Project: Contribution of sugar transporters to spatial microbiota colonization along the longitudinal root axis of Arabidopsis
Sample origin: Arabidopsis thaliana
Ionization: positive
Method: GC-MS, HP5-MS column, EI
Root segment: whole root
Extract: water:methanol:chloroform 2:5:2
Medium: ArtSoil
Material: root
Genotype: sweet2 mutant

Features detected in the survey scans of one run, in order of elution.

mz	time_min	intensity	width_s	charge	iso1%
313.1	23.92	2.5e3	3	-	-
138.1	23.92	2.4e3	3	-	-
291.1	23.92	2.1e3	2	-	-
212.1	23.92	2.0e3	2	-	-
180.1	23.92	1.9e3	3	-	-
222.1	23.92	1.9e3	3	-	-
132.1	23.93	1.1e4	2	-	-
174.1	23.93	9.4e3	2	-	-
274.2	23.93	8.0e3	2	-	-
227.2	23.93	7.7e3	2	-	-
231.2	23.93	6.2e3	2	-	-
139.1	23.93	5.5e3	2	-	-
204.1	23.93	5.4e3	3	-	-
367.3	23.93	5.2e3	2	-	-
183.1	23.93	4.8e3	2	-	-
128.0	23.93	4.6e3	3	-	-
484.4	23.93	4.3e3	2	-	-
301.2	23.93	3.8e3	2	-	-
249.1	23.93	3.7e3	3	-	-
328.2	23.93	2.9e3	4	-	-
485.4	23.93	2.8e3	2	-	-
299.1	23.93	2.4e3	3	-	-
285.1	23.93	2.0e3	3	-	-
344.1	23.93	2.0e3	4	-	-
386.3	23.93	2.0e3	3	-	-
184.0	23.93	1.8e3	2	-	-
220.1	23.93	1.8e3	3	-	-
215.1	24.01	2.2e3	3	-	-
156.0	24.14	2.1e3	23	-	-
441.3	24.29	1.3e4	2	1	34
97.0	24.34	2.5e3	10	-	-
221.1	24.37	5.3e3	9	-	-
67.0	24.49	2.2e3	35	-	-
157.0	24.66	1.9e3	6	-	-
415.0	24.66	1.9e3	4	-	-
430.1	24.67	4.5e3	3	-	-
221.1	24.67	1.5e4	3	1	23
356.1	24.67	5.1e3	3	-	-
295.1	24.67	4.9e3	3	1	32
205.0	24.67	4.5e3	4	-	-
